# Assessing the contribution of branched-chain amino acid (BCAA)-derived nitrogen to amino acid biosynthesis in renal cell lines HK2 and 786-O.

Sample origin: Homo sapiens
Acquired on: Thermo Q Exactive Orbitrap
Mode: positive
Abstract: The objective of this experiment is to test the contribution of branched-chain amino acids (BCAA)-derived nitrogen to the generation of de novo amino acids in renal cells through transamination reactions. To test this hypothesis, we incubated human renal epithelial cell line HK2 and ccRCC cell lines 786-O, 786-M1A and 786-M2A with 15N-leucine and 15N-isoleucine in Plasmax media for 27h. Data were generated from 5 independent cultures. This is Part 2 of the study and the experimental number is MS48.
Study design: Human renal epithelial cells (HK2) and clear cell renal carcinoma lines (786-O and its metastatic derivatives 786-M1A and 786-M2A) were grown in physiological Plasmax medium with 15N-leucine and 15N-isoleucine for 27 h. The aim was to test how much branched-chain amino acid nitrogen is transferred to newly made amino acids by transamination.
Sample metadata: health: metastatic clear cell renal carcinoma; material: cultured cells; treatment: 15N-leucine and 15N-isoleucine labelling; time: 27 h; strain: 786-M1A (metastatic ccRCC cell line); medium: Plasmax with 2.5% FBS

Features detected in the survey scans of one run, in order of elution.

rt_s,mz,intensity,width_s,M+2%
405,313.982,1.7e5,22,-
405,128.107,1.3e5,24,-
405,180.086,1.0e5,20,-
405,392.050,8.7e4,22,-
406,100.112,7.7e5,8,-
406,302.070,1.8e5,27,-
406,164.136,1.7e5,29,-
406,162.167,1.5e5,6,-
406,234.133,1.5e5,32,-
406,116.107,1.4e5,11,-
406,229.154,1.2e5,15,-
406,395.355,9.9e4,5,-
407,341.044,9.7e4,8,-
407,275.257,9.4e4,9,-
409,132.102,1.4e5,31,-
409,232.043,1.2e5,22,-
409,106.086,8.3e4,18,-
409,398.005,8.1e4,28,-
410,98.983,4.0e5,9,-
410,714.026,2.8e5,41,-
410,339.047,1.7e5,15,-
410,94.065,9.7e4,10,-
410,507.044,8.8e4,14,-
411,419.551,2.0e5,12,-
411,115.094,1.8e5,20,-
411,162.076,1.4e5,4,-
411,417.554,1.3e5,19,-
411,654.070,1.2e5,17,-
411,439.381,1.1e5,24,-
412,162.168,4.5e5,10,-
412,471.556,1.5e5,15,-
412,666.053,1.3e5,15,-
412,556.440,1.2e5,36,-
412,548.064,1.1e5,19,-
412,473.553,1.1e5,12,-
412,306.253,9.3e4,24,-
414,716.023,6.0e5,43,-
414,611.053,2.8e5,23,-
414,504.011,1.9e5,27,-
414,78.784,1.2e5,27,-
